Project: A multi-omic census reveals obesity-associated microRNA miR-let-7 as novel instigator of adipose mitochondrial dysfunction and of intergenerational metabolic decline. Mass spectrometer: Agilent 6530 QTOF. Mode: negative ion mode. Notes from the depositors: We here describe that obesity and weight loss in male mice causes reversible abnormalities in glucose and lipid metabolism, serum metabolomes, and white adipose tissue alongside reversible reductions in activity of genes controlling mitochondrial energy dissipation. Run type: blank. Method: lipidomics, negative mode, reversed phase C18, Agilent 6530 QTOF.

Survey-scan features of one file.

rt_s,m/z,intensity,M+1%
706,303.005,1.2e3,-
706,381.229,1.1e3,-
706,894.999,1.0e3,-
706,384.937,9.4e2,-
706,171.104,1.4e3,-
707,308.003,1.6e3,-
707,676.982,9.1e2,-
707,611.012,1.5e3,-
708,233.036,1.6e3,-
708,142.120,1.3e3,-
708,732.994,1.1e3,-
708,171.101,1.3e3,-
708,160.063,1.1e3,-
708,895.009,1.0e3,-
708,499.165,9.9e2,-
708,850.999,9.6e2,-
709,745.016,1.4e3,-
709,367.012,1.1e3,-
709,976.996,9.9e2,-
709,978.989,9.7e2,-
709,553.035,1.7e3,-
709,687.001,1.6e3,-
709,848.986,1.4e3,-
709,454.121,1.3e3,-
709,381.234,1.2e3,-
709,627.216,1.0e3,-
709,157.086,1.0e3,-
709,1142.989,9.4e2,-
709,359.190,9.2e2,-
710,949.008,1.3e3,-
710,146.973,1.3e3,-
710,130.948,9.9e2,-
710,990.984,9.6e2,-
710,226.000,1.7e3,-
710,353.209,1.4e3,-
710,464.143,1.2e3,-
710,202.074,1.0e3,-
710,643.221,9.8e2,-
710,644.977,9.7e2,-
711,309.180,1.7e3,-
711,456.030,1.1e3,-
711,702.030,9.9e2,-
711,174.006,1.4e3,-
711,146.976,1.2e3,-
711,403.123,1.1e3,-
711,814.999,1.1e3,-
711,1094.983,1.1e3,-
711,367.360,9.2e2,-
711,624.977,9.1e2,-
711,487.000,9.1e2,-
712,202.037,1.2e3,-
712,192.964,1.1e3,-
712,972.975,9.7e2,-
712,286.187,9.6e2,-
712,161.048,9.3e2,-
713,635.033,1.7e3,-
713,874.028,1.2e3,-
713,493.025,1.1e3,-
713,401.139,1.1e3,-
713,850.995,9.7e2,-
713,435.174,9.6e2,-
713,303.004,1.4e3,-
713,212.104,1.2e3,-
713,814.987,1.1e3,-
713,157.124,1.0e3,-
714,504.134,1.1e3,-
714,908.995,1.0e3,-
714,102.937,9.9e2,-
714,902.994,9.3e2,-
714,1032.985,1.0e3,-
714,881.025,9.3e2,-
715,269.248,1.2e3,-
715,353.213,1.1e3,-
715,430.976,1.1e3,-
715,170.015,1.1e3,-
715,936.999,1.2e3,-
715,1012.981,1.1e3,-
715,1176.960,9.3e2,-
716,483.139,1.1e3,-
716,930.984,1.1e3,-
716,775.011,1.1e3,-
716,739.014,1.0e3,-
716,480.980,9.2e2,-
716,356.969,1.6e3,-
716,226.002,1.5e3,-
716,489.294,1.2e3,-
716,851.000,1.0e3,-
716,520.911,9.9e2,-
716,1074.993,9.7e2,-
716,195.997,9.1e2,-
717,693.007,1.3e3,-
717,827.009,1.2e3,-
717,270.095,1.2e3,-
717,221.002,1.7e3,-
717,1043.041,1.2e3,-
717,499.171,9.5e2,-
718,195.085,1.4e3,-
718,297.085,1.4e3,-
718,139.010,1.3e3,-
718,311.174,1.3e3,-
